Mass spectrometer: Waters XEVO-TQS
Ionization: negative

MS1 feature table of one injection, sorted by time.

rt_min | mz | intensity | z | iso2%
4.69 | 60.738 | 1.4e6 | - | -
4.69 | 123.819 | 9.4e5 | - | -
4.72 | 227.879 | 3.2e6 | - | -
4.72 | 215.840 | 2.4e6 | - | -
4.72 | 94.873 | 2.2e6 | - | -
4.72 | 324.630 | 2.1e6 | - | -
4.72 | 269.052 | 1.6e6 | - | -
4.72 | 268.860 | 1.6e6 | - | -
4.72 | 283.267 | 1.2e6 | - | -
4.72 | 173.257 | 1.1e6 | - | -
4.76 | 293.320 | 9.4e6 | - | -
4.76 | 293.448 | 7.0e6 | - | -
4.76 | 292.808 | 6.8e6 | - | -
4.76 | 220.899 | 5.1e6 | - | -
4.76 | 212.831 | 1.3e6 | - | -
4.76 | 233.194 | 7.6e5 | - | -
4.79 | 294.088 | 2.7e6 | - | -
4.79 | 235.883 | 2.1e6 | - | -
4.79 | 61.186 | 1.3e6 | - | -
4.79 | 147.834 | 1.3e6 | - | -
4.79 | 313.169 | 1.2e6 | - | -
4.83 | 173.001 | 2.6e6 | - | -
4.86 | 228.007 | 3.3e6 | - | -
4.86 | 95.129 | 2.4e6 | - | -
4.86 | 215.712 | 1.9e6 | - | -
4.86 | 324.695 | 1.7e6 | - | -
4.86 | 255.093 | 1.4e6 | - | -
4.89 | 94.553 | 1.5e6 | - | -
4.89 | 212.639 | 1.0e6 | - | -
4.89 | 191.187 | 9.3e5 | - | -
4.93 | 172.809 | 1.9e6 | - | -
4.93 | 296.713 | 1.3e6 | - | -
4.93 | 216.033 | 1.1e6 | - | -
4.96 | 310.992 | 2.4e6 | - | -
4.96 | 311.376 | 2.0e6 | - | -
4.96 | 313.041 | 1.9e6 | - | -
4.96 | 173.129 | 1.3e6 | - | -
5.00 | 126.765 | 1.3e6 | - | -
5.00 | 236.139 | 1.3e6 | - | -
5.00 | 126.893 | 1.2e6 | - | -
5.00 | 172.680 | 1.1e6 | - | -
5.03 | 227.815 | 2.9e6 | - | -
5.03 | 233.130 | 1.7e6 | - | -
5.03 | 311.312 | 1.7e6 | - | -
5.03 | 127.021 | 1.6e6 | - | -
5.03 | 255.413 | 1.2e6 | - | -
5.03 | 127.085 | 1.1e6 | - | -
5.03 | 432.772 | 9.4e5 | - | -
5.06 | 268.924 | 1.6e6 | - | -
5.06 | 228.967 | 1.3e6 | - | -
5.10 | 172.873 | 2.3e6 | - | -
5.10 | 341.086 | 2.2e6 | - | -
5.10 | 341.022 | 1.4e6 | - | -
5.10 | 213.215 | 1.4e6 | - | -
5.10 | 255.157 | 1.1e6 | - | -
5.10 | 232.874 | 1.1e6 | - | -
5.13 | 324.630 | 1.6e6 | - | -
5.17 | 228.199 | 2.7e6 | - | -
5.17 | 219.042 | 2.0e6 | - | -
5.17 | 228.327 | 1.9e6 | - | -
5.17 | 224.997 | 1.2e6 | - | -
5.17 | 402.680 | 8.6e5 | - | -
5.20 | 227.687 | 4.1e6 | - | -
5.20 | 228.071 | 3.8e6 | - | -
5.20 | 227.943 | 3.4e6 | - | -
5.20 | 218.978 | 2.6e6 | - | -
5.20 | 362.856 | 2.0e6 | - | -
5.20 | 268.732 | 1.8e6 | - | -
5.20 | 226.790 | 1.3e6 | - | -
5.20 | 207.004 | 8.2e5 | - | -
5.23 | 61.571 | 4.7e6 | - | -
5.23 | 297.034 | 2.2e6 | - | -
5.23 | 276.800 | 2.1e6 | - | -
5.23 | 311.440 | 2.0e6 | - | -
5.23 | 123.691 | 1.6e6 | - | -
5.23 | 148.154 | 1.5e6 | - | -
5.23 | 226.918 | 1.5e6 | - | -
5.23 | 318.932 | 1.4e6 | - | -
5.23 | 396.790 | 1.3e6 | - | -
5.23 | 172.616 | 1.1e6 | - | -
5.27 | 62.147 | 6.9e6 | - | -
5.27 | 277.056 | 2.3e6 | - | -
5.27 | 296.649 | 2.3e6 | - | -
5.27 | 94.617 | 1.3e6 | - | -
5.27 | 124.075 | 1.1e6 | - | -
5.30 | 319.060 | 2.6e6 | - | -
5.30 | 94.873 | 2.2e6 | - | -
5.30 | 215.712 | 2.0e6 | - | -
5.30 | 319.124 | 1.9e6 | - | -
5.30 | 296.841 | 1.5e6 | - | -
5.30 | 126.637 | 1.5e6 | - | -
5.30 | 277.184 | 1.3e6 | - | -
5.30 | 258.807 | 1.2e6 | - | -
5.30 | 215.456 | 1.1e6 | - | -
5.34 | 268.668 | 2.5e6 | - | -
5.34 | 215.520 | 2.1e6 | - | -
5.34 | 268.988 | 2.0e6 | - | -
5.34 | 269.052 | 2.0e6 | - | -
5.34 | 216.033 | 1.7e6 | - | -
5.34 | 268.860 | 1.2e6 | - | -
5.37 | 94.809 | 2.4e6 | - | -
5.37 | 255.285 | 1.8e6 | - | -
5.37 | 297.226 | 1.8e6 | - | -
5.37 | 94.489 | 1.5e6 | - | -
5.37 | 288.838 | 1.3e6 | - | -
5.37 | 126.573 | 1.3e6 | - | -
5.37 | 162.819 | 9.9e5 | - | -
5.40 | 296.970 | 2.6e6 | - | -
5.40 | 297.290 | 1.6e6 | - | -
5.40 | 218.914 | 1.6e6 | - | -
5.40 | 339.229 | 1.5e6 | - | -
5.40 | 297.354 | 1.3e6 | - | -
5.44 | 61.443 | 2.4e6 | - | -
5.44 | 255.029 | 1.9e6 | - | -
5.44 | 292.872 | 1.7e6 | - | -
5.44 | 215.648 | 1.6e6 | - | -
5.44 | 219.170 | 1.5e6 | - | -
5.44 | 225.061 | 1.4e6 | - | -
5.44 | 172.680 | 1.3e6 | - | -
5.47 | 288.966 | 2.9e6 | - | -
5.47 | 227.495 | 2.9e6 | - | -
5.47 | 288.902 | 2.4e6 | - | -
5.47 | 288.774 | 1.8e6 | - | -
5.47 | 219.234 | 1.7e6 | - | -
5.47 | 255.221 | 1.6e6 | - | -
5.47 | 136.371 | 1.1e6 | - | -
5.51 | 291.143 | 7.6e6 | - | -
5.51 | 291.335 | 7.2e6 | - | -
5.51 | 290.951 | 6.4e6 | - | -
5.51 | 291.463 | 4.2e6 | - | -
5.51 | 291.527 | 3.5e6 | - | -
5.51 | 292.039 | 2.1e6 | - | -
5.51 | 119.785 | 1.9e6 | - | -
5.51 | 215.840 | 1.8e6 | - | -
5.51 | 218.850 | 1.5e6 | - | -
5.51 | 119.849 | 1.2e6 | - | -
5.54 | 291.207 | 9.4e6 | - | -
5.54 | 291.079 | 8.4e6 | - | -
5.54 | 291.399 | 7.0e6 | - | -
5.54 | 291.271 | 7.0e6 | - | -
5.54 | 290.887 | 6.7e6 | - | -
5.54 | 62.019 | 6.7e6 | - | -
5.54 | 290.823 | 6.7e6 | - | -
5.54 | 291.015 | 6.5e6 | - | -
5.54 | 290.695 | 5.8e6 | - | -
5.54 | 290.759 | 5.7e6 | - | -
5.54 | 290.630 | 4.6e6 | - | -
5.54 | 280.834 | 3.2e6 | - | -
5.54 | 280.898 | 2.4e6 | - | -
5.54 | 215.905 | 1.9e6 | - | -
5.54 | 290.567 | 1.8e6 | - | -
5.54 | 212.511 | 1.7e6 | - | -
5.54 | 281.346 | 1.7e6 | - | -
5.57 | 281.154 | 3.1e6 | - | -
5.57 | 281.218 | 2.6e6 | - | -
5.57 | 280.770 | 2.0e6 | - | -
5.57 | 126.893 | 1.8e6 | - | -
5.57 | 280.962 | 1.7e6 | - | -
5.57 | 127.149 | 1.5e6 | - | -
5.57 | 255.157 | 1.2e6 | - | -
5.61 | 270.141 | 2.2e6 | - | -
5.61 | 280.706 | 2.1e6 | - | -
5.61 | 127.085 | 1.9e6 | - | -
5.61 | 213.215 | 1.6e6 | - | -
5.61 | 380.527 | 1.5e6 | - | -
5.61 | 400.824 | 1.0e6 | - | -
5.61 | 215.392 | 9.0e5 | - | -
5.64 | 270.333 | 3.0e6 | - | -
5.64 | 270.397 | 1.9e6 | - | -
5.64 | 450.891 | 1.5e6 | - | -
5.64 | 318.932 | 1.4e6 | - | -
5.68 | 136.051 | 5.2e6 | - | -
5.68 | 136.115 | 4.6e6 | - | -
5.68 | 136.243 | 4.4e6 | - | -
5.68 | 135.795 | 3.8e6 | - | -
5.68 | 95.001 | 1.7e6 | - | -
5.71 | 304.973 | 2.3e6 | - | -
5.71 | 316.307 | 2.0e6 | - | -
5.71 | 163.139 | 1.2e6 | - | -
5.74 | 295.881 | 2.9e6 | - | -
5.74 | 295.689 | 2.7e6 | - | -
5.74 | 226.470 | 2.7e6 | - | -
5.74 | 295.753 | 2.6e6 | - | -
5.74 | 95.193 | 2.3e6 | - | -
5.74 | 304.845 | 2.0e6 | - | -
5.74 | 218.786 | 2.0e6 | - | -
5.74 | 305.101 | 2.0e6 | - | -
5.74 | 218.914 | 1.6e6 | - | -
5.74 | 126.957 | 1.6e6 | - | -
5.74 | 229.032 | 1.5e6 | - | -
5.74 | 228.839 | 1.4e6 | - | -
5.74 | 126.637 | 1.0e6 | - | -
5.78 | 295.177 | 1.0e7 | - | -
5.78 | 294.729 | 9.3e6 | - | -
5.78 | 295.433 | 8.6e6 | - | -
5.78 | 294.664 | 8.6e6 | - | -
5.78 | 295.497 | 7.9e6 | - | -
5.78 | 294.600 | 6.4e6 | - | -
5.78 | 295.561 | 5.3e6 | - | -
5.78 | 135.667 | 5.1e6 | - | -
